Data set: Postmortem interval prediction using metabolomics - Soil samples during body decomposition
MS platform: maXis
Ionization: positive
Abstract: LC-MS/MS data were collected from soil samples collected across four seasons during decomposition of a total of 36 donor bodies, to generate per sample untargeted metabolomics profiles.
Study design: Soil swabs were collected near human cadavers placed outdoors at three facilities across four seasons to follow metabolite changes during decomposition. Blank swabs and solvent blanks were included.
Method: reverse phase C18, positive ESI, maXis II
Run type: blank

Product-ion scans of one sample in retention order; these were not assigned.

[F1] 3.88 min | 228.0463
mass/charge: 149.0619 150.0652 151.1045 175.0424 178.9750 186.0535 191.1102 192.1900 211.0943 228.0433
RA: 49 22 26 20 13 16 20 15 53 100

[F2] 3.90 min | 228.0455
mass/charge: 105.0301 149.0640 150.0667 169.1235 206.9427 207.1053 209.1288 211.0684 211.1022 228.0471
RA: 16 44 44 8 13 21 20 19 35 100

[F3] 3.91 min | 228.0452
mass/charge: 105.0361 149.0626 171.1444 186.1081 191.1771 209.1129 211.0945 214.2449 228.0424
RA: 49 47 27 23 23 7 59 7 100

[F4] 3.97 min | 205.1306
mass/charge: 163.1124 178.1167 179.1292 187.1053 196.9926 205.1284
RA: 12 7 16 13 11 100

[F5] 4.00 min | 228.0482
mass/charge: 115.9974 125.0981 149.0511 174.1184 181.0420 184.1049 188.9909 209.1601 211.0966
RA: 46 60 100 18 19 21 18 36 38

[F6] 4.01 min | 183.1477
mass/charge: 113.9681 151.0650 156.1474 157.1354 167.1045 183.1481
RA: 25 13 7 4 14 100

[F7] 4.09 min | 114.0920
mass/charge: 79.4244 114.0931
RA: 10 100

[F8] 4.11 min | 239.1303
mass/charge: 103.0248 105.0075 105.0347 117.0903 118.0955 163.0714 164.0817 197.0242 228.0708
RA: 9 7 10 27 8 100 13 8 8

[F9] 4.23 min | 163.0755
mass/charge: 95.0860 105.0274
RA: 23 100

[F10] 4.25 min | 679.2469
mass/charge: 337.1059 338.1042 365.1355 366.1367 367.1373
RA: 57 11 100 22 4

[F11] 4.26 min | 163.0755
mass/charge: 92.0584 103.0381 105.0333 106.0198 121.8938
RA: 55 84 100 55 17

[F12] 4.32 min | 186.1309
mass/charge: 95.0835 107.0865 122.0765 143.0943 143.9710 149.1238 163.1157 169.0871 171.0986 181.1277
RA: 23 21 29 20 26 26 100 26 25 51
